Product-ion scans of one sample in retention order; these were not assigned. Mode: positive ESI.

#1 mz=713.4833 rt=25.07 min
713.483; 999 | 309.283; 20 | 307.265; 17 | 304.974; 22 | 265.963; 69 | 226.952; 19 | 129.988; 32 | 90.977; 18

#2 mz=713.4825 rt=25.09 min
713.483; 999 | 310.283; 9 | 309.280; 29 | 307.265; 20 | 304.977; 15 | 265.963; 43 | 226.953; 16 | 129.988; 18

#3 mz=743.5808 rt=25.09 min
743.581; 999 | 713.987; 34 | 713.485; 90 | 265.963; 126 | 226.952; 77 | 195.004; 21 | 129.988; 26 | 90.977; 31

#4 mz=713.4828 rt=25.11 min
713.483; 999 | 309.279; 22 | 307.264; 19 | 304.974; 17 | 265.964; 37 | 226.953; 10 | 129.988; 13 | 90.977; 7

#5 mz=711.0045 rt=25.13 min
709.478; 999 | 708.499; 105 | 309.280; 579 | 307.264; 501 | 304.975; 200 | 265.963; 510 | 129.988; 286

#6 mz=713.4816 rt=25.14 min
713.482; 999 | 710.986; 7 | 310.284; 10 | 309.280; 28 | 307.264; 24 | 304.973; 17 | 265.963; 32 | 226.952; 9 | 129.988; 16 | 90.977; 7 | 81.070; 7

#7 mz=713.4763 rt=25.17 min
713.482; 999 | 309.279; 22 | 307.264; 18 | 304.974; 26 | 265.963; 55 | 226.952; 17 | 129.988; 40 | 90.977; 12

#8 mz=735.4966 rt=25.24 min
735.496; 999 | 309.280; 23 | 307.265; 22

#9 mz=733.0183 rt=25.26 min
731.493; 642 | 309.280; 770 | 307.264; 999

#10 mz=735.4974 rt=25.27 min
735.497; 999 | 310.285; 9 | 309.281; 31 | 307.265; 20

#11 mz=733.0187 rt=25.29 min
731.494; 679 | 309.281; 999 | 308.268; 205 | 307.264; 641

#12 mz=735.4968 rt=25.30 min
735.496; 999 | 309.280; 30 | 308.269; 8 | 307.266; 20 | 226.953; 8

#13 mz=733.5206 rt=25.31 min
731.994; 997 | 731.493; 999 | 309.280; 884 | 308.268; 245 | 307.263; 692

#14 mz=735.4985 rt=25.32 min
735.497; 999 | 732.999; 10 | 309.281; 26 | 307.266; 15

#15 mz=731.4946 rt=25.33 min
731.494; 999 | 729.518; 184 | 309.280; 364 | 307.264; 267

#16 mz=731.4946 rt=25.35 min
731.493; 999 | 729.516; 179 | 309.281; 170 | 307.265; 106

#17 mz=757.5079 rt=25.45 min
757.508; 999 | 309.280; 24 | 307.263; 25 | 265.963; 25

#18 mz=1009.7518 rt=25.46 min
1009.754; 999 | 129.988; 48

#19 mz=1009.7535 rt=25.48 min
1009.753; 999 | 129.989; 27

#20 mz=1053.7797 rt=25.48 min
1053.780; 999 | 771.520; 38 | 129.988; 27

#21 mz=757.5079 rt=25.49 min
757.510; 999 | 309.280; 31

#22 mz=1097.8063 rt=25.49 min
1097.806; 999 | 816.551; 51

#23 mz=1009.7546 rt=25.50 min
1009.754; 999 | 727.502; 13

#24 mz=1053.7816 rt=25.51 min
1053.781; 999 | 843.546; 10 | 772.523; 10 | 771.525; 29 | 129.987; 10

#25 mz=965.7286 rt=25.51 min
965.729; 999

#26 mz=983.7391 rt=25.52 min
983.738; 999 | 981.702; 28 | 129.988; 34

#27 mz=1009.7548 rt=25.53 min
1009.754; 999 | 799.522; 7 | 728.502; 8 | 727.499; 14

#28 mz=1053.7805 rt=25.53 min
1053.780; 999 | 772.529; 14 | 771.525; 29 | 129.988; 19

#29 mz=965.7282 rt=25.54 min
965.728; 999 | 683.467; 11

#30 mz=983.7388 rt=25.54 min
983.738; 999 | 981.700; 56 | 129.988; 22

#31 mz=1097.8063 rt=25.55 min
1097.807; 999 | 816.552; 40 | 815.554; 59

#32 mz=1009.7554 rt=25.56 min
1009.754; 999 | 813.534; 9 | 800.525; 5 | 799.520; 9 | 728.501; 8 | 727.499; 18

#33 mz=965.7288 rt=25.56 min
965.728; 999 | 755.491; 9 | 683.472; 13

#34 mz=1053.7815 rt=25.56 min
1053.780; 999 | 843.544; 18 | 772.529; 13 | 771.525; 28

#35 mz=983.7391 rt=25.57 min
983.739; 999 | 981.702; 69

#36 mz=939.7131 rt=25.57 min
939.712; 999 | 265.963; 25

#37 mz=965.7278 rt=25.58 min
965.728; 999 | 755.494; 6 | 683.471; 8

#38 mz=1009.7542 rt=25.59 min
1009.755; 999 | 799.515; 5 | 728.503; 8 | 727.501; 14

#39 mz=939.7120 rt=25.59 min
939.714; 999

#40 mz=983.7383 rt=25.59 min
983.741; 999 | 981.704; 111 | 129.989; 20

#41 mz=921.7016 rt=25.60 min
921.704; 999

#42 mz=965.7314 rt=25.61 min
965.729; 999 | 755.495; 7 | 683.474; 14

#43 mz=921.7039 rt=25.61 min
921.703; 999

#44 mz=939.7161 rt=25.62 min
939.713; 999 | 937.674; 18

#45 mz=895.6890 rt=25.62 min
895.687; 999 | 265.964; 64 | 226.952; 38 | 129.988; 49

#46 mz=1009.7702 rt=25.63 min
1009.755; 999 | 727.499; 21

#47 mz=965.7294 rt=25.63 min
965.730; 999 | 755.494; 6 | 684.475; 6 | 683.475; 10

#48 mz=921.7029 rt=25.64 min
921.702; 999 | 711.467; 6 | 639.446; 5

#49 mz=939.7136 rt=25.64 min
939.713; 999 | 937.676; 63

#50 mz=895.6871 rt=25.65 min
895.687; 999 | 265.964; 30 | 226.953; 28

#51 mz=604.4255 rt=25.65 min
604.425; 999 | 265.963; 235 | 226.952; 81 | 129.988; 45 | 90.977; 51

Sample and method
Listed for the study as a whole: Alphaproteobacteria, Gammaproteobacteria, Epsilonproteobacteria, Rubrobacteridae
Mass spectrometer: maXis
Preparation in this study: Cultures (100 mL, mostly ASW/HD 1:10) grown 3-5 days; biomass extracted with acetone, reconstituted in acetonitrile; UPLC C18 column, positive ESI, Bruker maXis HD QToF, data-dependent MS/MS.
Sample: material: bacterial cells; extract: acetone extract of biomass; method: C18 reversed phase, positive ESI, maXis QToF
Project: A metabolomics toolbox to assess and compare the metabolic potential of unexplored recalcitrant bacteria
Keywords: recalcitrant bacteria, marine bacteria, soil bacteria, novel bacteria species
